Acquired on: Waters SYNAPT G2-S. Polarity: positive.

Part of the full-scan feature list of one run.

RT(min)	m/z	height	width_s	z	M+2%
3.08	304.177	4.7e2	20	-	-
3.14	265.105	3.4e3	33	-	-
3.14	311.183	3.4e3	17	-	-
3.14	211.131	2.2e3	21	-	-
3.14	302.142	1.8e3	25	-	-
3.14	393.154	1.4e3	32	-	-
3.14	217.123	1.3e3	57	-	-
3.14	211.062	1.2e3	20	-	-
3.14	465.167	6.8e2	28	-	-
3.14	451.154	5.5e2	25	-	-
3.22	407.130	3.7e3	37	-	-
3.22	287.125	3.3e3	25	-	-
3.22	311.146	3.1e3	28	-	-
3.22	141.070	3.0e3	17	-	-
3.22	411.164	2.3e3	20	-	-
3.22	221.117	2.1e3	25	-	-
3.22	323.146	2.1e3	24	-	-
3.22	140.069	1.9e3	77	-	-
3.22	247.096	1.6e3	28	-	-
3.22	405.115	1.1e3	45	-	-
3.28	365.120	4.0e3	25	-	-
3.28	247.133	3.7e3	20	-	-
3.28	393.116	3.3e3	20	-	-
3.28	153.055	3.1e3	24	-	-
3.28	229.123	2.9e3	25	-	-
3.28	123.081	2.4e3	37	-	-
3.28	243.120	2.3e3	24	-	-
3.28	337.162	1.7e3	25	-	-
3.28	173.133	1.5e3	28	-	-
3.28	313.161	5.6e2	37	-	-
3.28	303.076	5.5e2	28	-	-
3.36	253.180	3.2e3	28	-	-
3.36	455.224	2.8e3	57	-	-
3.36	471.220	2.7e3	37	-	-
3.36	149.060	2.4e3	15	-	-
3.36	347.150	2.2e3	24	1	-
3.36	253.105	2.2e3	20	-	-
3.36	374.254	2.1e3	24	-	-
3.36	279.121	1.9e3	20	-	-
3.36	273.167	1.7e3	15	-	-
3.36	327.142	1.1e3	20	-	-
3.42	165.092	4.0e3	17	-	-
3.42	133.065	1.7e3	24	-	-
3.42	454.210	1.3e3	28	-	-
3.42	453.113	1.2e3	28	-	-
3.42	293.172	1.0e3	40	-	-
3.42	221.153	8.7e2	98	-	-
3.42	268.910	8.6e2	41	-	-
3.42	151.923	7.0e2	57	-	-
3.42	201.956	6.5e2	32	-	-
3.42	100.957	6.3e2	60	-	-
3.42	443.156	4.3e2	33	-	-
3.48	175.148	2.2e3	20	-	-
3.48	409.146	2.1e3	20	-	-
3.48	197.130	1.9e3	24	-	-
3.48	233.153	1.6e3	32	-	-
3.48	423.130	1.2e3	24	-	-
3.48	229.141	1.2e3	25	-	-
3.48	215.143	9.0e2	50	-	-
3.48	414.268	8.9e2	48	-	-
3.48	277.142	8.7e2	69	-	-
3.48	255.157	8.4e2	32	-	-
3.48	114.972	5.5e2	52	-	-
3.56	269.136	3.3e3	45	-	-
3.56	125.097	1.2e3	25	-	-
3.56	473.174	1.0e3	49	-	-
3.56	122.028	7.7e2	45	-	-
3.61	429.184	2.1e3	35	-	-
3.61	309.166	1.6e3	25	-	-
3.61	136.932	1.2e3	52	-	-
3.61	427.229	6.6e2	28	-	-
3.61	167.918	4.6e2	33	-	-
3.69	379.139	3.6e3	37	-	-
3.69	394.196	1.6e3	20	-	-
3.69	431.189	9.6e2	32	-	-
3.69	130.967	6.5e2	89	-	-
3.75	191.143	3.2e3	20	-	-
3.75	349.093	3.2e3	17	-	-
3.75	471.219	2.9e3	17	-	-
3.75	469.179	2.9e3	21	-	-
3.75	509.162	2.8e3	13	-	-
3.75	307.115	2.7e3	17	-	-
3.75	419.132	2.0e3	13	-	-
3.75	419.101	1.9e3	42	-	-
3.75	333.132	1.7e3	37	-	-
3.75	507.241	1.6e3	24	-	-
3.75	459.102	1.4e3	54	-	-
3.75	170.997	9.3e2	54	-	-
3.75	214.987	4.2e2	28	-	-
3.83	295.188	3.1e3	15	-	-
3.83	473.199	3.1e3	25	-	-
3.83	172.976	2.9e3	78	-	-
3.83	213.128	2.7e3	28	-	-
3.83	319.062	2.3e3	15	-	-
3.83	301.143	2.1e3	28	-	-
3.83	159.081	2.0e3	32	-	-
3.83	165.055	2.0e3	24	-	-
3.83	303.090	1.9e3	49	-	-
3.83	161.096	1.8e3	29	-	-
3.83	243.138	1.7e3	37	-	-
3.83	215.107	1.6e3	53	-	-
3.83	169.066	1.2e3	29	-	-
3.83	126.948	1.2e3	24	-	-
3.83	843.253	1.2e3	24	-	-
3.83	321.166	1.2e3	74	-	-
3.83	185.133	1.1e3	29	-	-
3.83	167.975	1.0e3	41	-	-
3.83	455.084	9.1e2	50	-	-
3.83	217.031	7.7e2	52	-	-
3.83	195.138	5.2e2	37	-	-
3.89	211.131	3.7e3	20	-	-
3.89	229.084	3.5e3	24	-	-
3.89	401.141	2.3e3	32	-	-
3.89	421.114	2.2e3	24	-	-
3.89	263.089	1.8e3	20	-	-
3.89	355.172	1.6e3	15	-	-
3.89	443.154	1.4e3	33	-	-
3.89	205.086	1.3e3	12	-	-
3.89	153.128	1.1e3	24	-	-
3.95	171.081	3.5e3	32	-	-
3.95	277.140	1.2e3	41	-	-
4.03	229.122	3.3e3	20	-	-
4.03	394.035	3.0e3	25	-	-
4.03	203.072	2.9e3	20	-	-
4.03	121.065	2.1e3	25	-	-
4.03	179.054	1.9e3	29	-	-
4.03	239.107	1.8e3	66	-	-
4.03	179.086	1.7e3	34	-	-
4.03	241.122	1.6e3	37	-	-
4.03	183.081	1.4e3	37	-	-
4.03	152.986	1.3e3	37	-	-
4.03	126.047	1.3e3	44	-	-
4.03	217.103	1.3e3	17	-	-
4.03	422.117	1.1e3	20	-	-
4.03	318.055	1.1e3	22	-	-
4.03	154.967	7.9e2	17	-	-
4.09	307.084	3.8e3	17	-	-
4.09	267.097	3.5e3	25	-	-
4.09	247.133	3.5e3	17	-	-
4.09	168.081	3.5e3	17	-	-
4.09	211.111	3.4e3	29	-	-
4.09	152.062	3.4e3	24	-	-
4.09	127.054	2.9e3	24	-	-
4.09	201.049	2.8e3	25	-	-
4.09	625.209	2.5e3	17	-	-
4.09	243.067	2.4e3	42	-	-
4.09	217.088	2.0e3	41	-	-
4.09	151.076	1.9e3	24	-	-
4.09	113.024	1.8e3	22	-	-
4.09	277.052	1.6e3	34	-	-
4.09	174.013	1.3e3	49	-	-
4.09	199.148	7.5e2	24	-	-
4.17	423.125	3.5e3	22	-	-
4.17	328.107	2.5e3	13	-	-
4.17	416.122	2.5e3	22	-	-
4.17	471.183	2.5e3	25	-	-
4.17	247.095	1.6e3	25	-	-
4.17	523.252	1.5e3	36	-	-
4.17	297.167	1.2e3	37	-	-
4.23	355.115	4.0e3	12	-	-
4.23	433.081	3.8e3	25	-	-
4.23	358.049	3.5e3	15	-	-
4.23	203.047	3.3e3	25	-	-
4.23	229.054	2.7e3	34	-	-
4.23	285.111	2.7e3	17	-	-
4.23	469.063	2.6e3	29	-	-
4.23	217.044	2.5e3	17	-	-
4.23	269.117	2.1e3	17	-	-
4.23	182.058	1.7e3	25	-	-
4.23	448.046	1.3e3	12	-	-
4.23	439.097	1.2e3	25	-	-
4.23	330.054	9.5e2	29	-	-
4.31	435.093	2.3e3	24	-	-
4.37	409.146	3.6e3	25	-	-
4.43	797.254	3.8e3	12	-	-
4.43	393.117	2.4e3	20	-	-
4.43	427.194	2.4e3	25	-	-
4.43	297.112	1.8e3	16	-	-
4.43	207.112	4.9e2	45	-	-
4.43	187.127	4.5e2	65	-	-
4.51	153.069	3.8e3	20	-	-
4.51	781.284	3.5e3	37	1	-
4.51	317.137	3.4e3	20	-	-
4.51	257.118	3.2e3	29	-	-
4.51	135.081	3.1e3	20	-	-
4.51	229.123	3.0e3	22	-	-
4.51	141.070	2.6e3	17	-	-
4.51	147.117	2.6e3	29	-	-
4.51	158.073	2.5e3	25	-	-
4.51	152.063	2.5e3	20	-	-
4.51	123.081	2.4e3	29	-	-
4.51	813.219	2.2e3	33	-	-
4.51	183.117	2.2e3	20	-	-
4.51	165.128	2.0e3	29	-	-
4.51	399.132	1.5e3	25	-	-
4.51	113.024	1.2e3	29	-	-
4.51	109.102	1.1e3	29	-	-
4.51	132.081	9.8e2	32	-	-
4.51	207.138	7.4e2	29	-	-
4.51	123.044	5.1e2	25	-	-
4.57	301.162	3.9e3	24	-	-
4.57	291.032	3.5e3	20	-	-
4.57	507.081	3.4e3	20	-	-
4.57	115.040	2.7e3	17	-	-
4.57	292.038	2.5e3	29	-	-
4.57	193.159	2.4e3	29	-	-
4.57	422.065	2.4e3	20	-	-
4.57	175.148	2.0e3	25	-	-
4.57	202.044	1.7e3	17	-	-
4.57	309.167	1.2e3	29	-	-
4.57	286.053	9.8e2	32	-	-
4.57	137.060	7.6e2	33	-	-
4.57	404.055	6.2e2	46	-	-
4.65	223.073	2.7e3	17	-	-
4.65	138.034	1.9e3	20	-	-
4.65	387.163	1.3e3	36	-	-
4.65	473.079	1.3e3	41	-	-
4.71	291.121	4.0e3	17	-	-
4.71	235.133	3.5e3	29	-	-
4.71	243.100	2.7e3	15	-	-
4.71	175.112	2.7e3	29	-	-
4.71	273.110	2.1e3	37	-	-
4.71	147.081	1.7e3	17	-	-
4.71	307.151	5.6e2	25	-	-
4.79	445.146	2.8e3	37	-	-
4.79	110.976	2.9e2	33	-	-
4.85	329.214	2.1e3	15	-	-
4.85	112.957	9.2e2	162	-	-
4.85	158.962	8.8e2	174	-	-
4.85	144.993	7.9e2	92	-	-
4.85	207.102	7.8e2	20	-	-
4.85	192.949	4.9e2	56	-	-
4.91	137.988	3.3e3	97	-	-
4.91	307.115	2.8e3	23	-	-
4.91	411.163	2.7e3	20	-	-
4.91	217.159	1.3e3	20	-	-
4.91	177.164	1.1e3	28	-	-
4.91	235.169	6.8e2	32	-	-
4.91	191.941	5.9e2	43	-	-
4.91	120.081	4.7e2	40	-	-
4.91	476.248	4.5e2	20	-	-
4.91	431.163	4.5e2	25	-	-
4.91	101.940	3.9e2	48	-	-
4.99	165.091	3.9e3	25	-	-
4.99	289.145	1.5e3	21	-	-
4.99	126.972	1.2e3	131	-	-
4.99	171.150	5.6e2	72	-	-
4.99	373.124	5.2e2	28	-	-
4.99	215.017	2.0e2	25	-	-
5.04	311.148	3.6e3	21	-	-
5.04	209.117	2.3e3	16	-	-
5.04	265.144	2.1e3	12	-	-
5.04	203.107	2.1e3	23	-	-
5.04	190.934	1.8e3	77	-	-
5.04	429.236	6.2e2	32	-	-
5.04	185.116	2.4e2	33	-	-
5.12	297.167	2.9e3	13	-	-
5.12	181.087	1.0e3	36	-	-
5.12	117.935	9.4e2	131	-	-
5.12	423.167	7.4e2	33	-	-
5.12	114.972	6.6e2	60	-	-
5.18	219.061	3.1e3	20	-	-
5.18	205.122	2.5e3	20	-	-
5.18	113.964	2.4e3	138	-	-
5.18	223.133	1.8e3	16	-	-
5.18	136.932	8.9e2	65	-	-
5.18	152.986	6.0e2	31	-	-
5.18	250.900	4.9e2	56	-	-
5.18	117.960	3.2e2	53	-	-
5.18	282.222	3.2e2	40	-	-
5.18	471.183	3.2e2	28	-	-
5.18	138.971	2.3e2	31	-	-
5.26	151.923	1.3e3	68	-	-
5.26	209.939	6.3e2	40	-	-
5.26	179.917	4.1e2	43	-	-
5.26	124.956	4.1e2	56	-	-
5.26	135.993	3.3e2	33	-	-
5.32	195.912	3.2e3	85	1	-
5.32	383.133	3.0e3	28	-	-
5.32	207.102	2.4e3	20	-	-
5.32	268.910	1.4e3	51	-	-
5.32	191.143	1.3e3	15	-	-
5.32	141.959	1.2e3	90	-	-
5.32	283.165	1.1e3	12	-	-
5.32	180.102	8.6e2	48	-	-
5.32	445.137	6.8e2	16	-	-
5.32	167.918	5.8e2	68	-	-
5.32	237.935	4.8e2	36	-	-
5.32	309.937	3.2e2	36	-	-
5.37	217.159	2.3e3	15	-	-
5.37	125.987	1.2e3	164	-	-
5.37	218.928	1.0e3	81	-	-
5.37	236.939	9.4e2	56	-	-
5.37	245.894	7.4e2	20	-	-
5.37	173.079	6.2e2	72	-	-
5.37	184.886	4.9e2	12	-	-
5.37	116.951	3.6e2	28	-	-
5.45	159.957	1.1e3	142	-	-
5.45	130.967	7.6e2	65	-	-
5.45	223.907	7.1e2	65	-	-
5.45	208.944	6.1e2	68	-	-
5.51	407.130	4.0e3	16	-	-
5.51	265.143	2.5e3	17	-	-
5.51	123.081	1.4e3	25	-	-
5.51	317.120	3.7e2	40	-	-
5.59	210.055	3.9e3	17	-	-
5.59	213.128	2.1e3	13	-	-
5.59	219.059	1.8e3	20	-	-
5.59	126.948	1.3e3	21	-	-
5.59	455.084	1.1e3	25	-	-
5.59	269.119	1.1e3	13	-	-
5.59	241.123	7.5e2	17	-	-
5.59	287.127	7.4e2	20	-	-
5.59	316.211	6.9e2	49	-	-
5.65	227.107	3.5e3	17	-	-
5.65	171.117	3.1e3	17	-	-
5.65	452.076	3.0e3	17	-	-
5.65	271.133	2.9e3	25	-	-
5.65	319.151	2.2e3	33	-	-
5.65	195.101	2.1e3	32	-	-
5.65	309.112	1.8e3	25	-	-
5.65	359.080	1.8e3	17	-	-
5.65	141.070	1.5e3	20	-	-
5.65	385.125	1.2e3	28	-	-
5.65	331.062	1.1e3	25	-	-
5.65	349.095	9.4e2	20	-	-
5.65	207.113	6.6e2	41	-	-
5.65	156.043	4.9e2	53	-	-
5.65	386.150	4.9e2	36	-	-
5.65	303.095	4.1e2	25	-	-
5.73	409.181	3.8e3	24	-	-
5.73	279.158	1.3e3	45	-	-
5.73	259.133	7.2e2	20	-	-
5.73	194.118	5.2e2	63	-	-
5.79	345.188	3.3e3	20	-	-
5.79	211.132	1.6e3	32	-	-
5.79	142.967	7.1e2	85	-	-
5.79	165.127	5.5e2	20	-	-
5.85	249.111	3.1e3	20	-	-
5.85	207.102	3.0e3	61	-	-
5.85	486.232	2.9e3	12	-	-
5.85	269.136	1.5e3	25	-	-
5.85	422.183	1.3e3	40	-	-
5.85	414.269	8.5e2	45	-	-
5.93	169.101	3.6e3	29	-	-
5.93	335.148	3.5e3	25	-	-
5.93	473.199	3.4e3	15	-	-
5.93	141.019	3.0e3	20	-	-
5.93	149.060	1.9e3	32	-	-
5.93	179.085	6.3e2	24	-	-
5.99	209.117	2.8e3	20	-	-
5.99	467.188	2.2e3	20	-	-
5.99	195.117	1.9e3	29	-	-
5.99	205.086	1.4e3	24	-	-
5.99	261.111	1.3e3	25	-	-
5.99	229.084	8.3e2	45	-	-
5.99	207.175	6.6e2	37	-	-
5.99	141.984	6.4e2	88	-	-
6.07	499.214	3.1e3	34	-	-
6.07	469.168	2.9e3	20	-	-
6.07	223.132	1.1e3	37	-	-
6.13	427.157	3.2e3	20	-	-
6.13	114.067	2.0e3	42	-	-
6.13	217.123	1.8e3	54	-	-
6.13	330.171	1.4e3	29	-	-
6.13	379.174	1.1e3	32	-	-
6.21	311.146	3.5e3	58	-	-
6.21	203.107	1.8e3	32	-	-
6.27	385.147	3.9e3	33	-	-
6.27	233.153	3.6e3	38	-	-
6.27	429.173	3.6e3	34	-	-
6.27	363.178	2.8e3	50	-	-
6.27	297.221	2.7e3	42	-	-
6.27	303.158	2.7e3	41	-	-
6.27	161.096	2.7e3	29	-	-
6.27	560.306	2.4e3	29	-	-
6.27	309.168	1.8e3	91	-	-
6.27	383.203	1.7e3	58	-	-
6.27	395.240	1.7e3	70	-	-
6.27	323.146	1.4e3	45	-	-
6.33	319.162	4.0e3	17	-	-
6.33	195.138	3.2e3	21	-	-
6.33	317.211	2.8e3	29	-	-
6.33	491.265	2.4e3	21	-	-
6.33	149.133	2.0e3	79	-	-
6.41	354.227	4.0e3	26	-	-
6.41	213.164	3.8e3	24	-	-
6.41	197.132	3.4e3	34	-	-
6.41	211.148	2.4e3	34	-	-
6.41	283.152	2.2e3	46	-	-
6.41	259.131	2.1e3	67	-	-
6.41	325.199	1.4e3	58	-	-
6.41	301.142	1.3e3	45	-	-
6.41	527.246	1.2e3	41	-	-
6.47	321.168	2.8e3	70	-	-
6.47	325.162	2.7e3	24	-	-
6.47	393.224	2.5e3	29	-	-
6.47	525.229	1.3e3	38	-	-
6.47	351.215	1.2e3	53	-	-
6.47	301.075	1.0e3	82	-	-
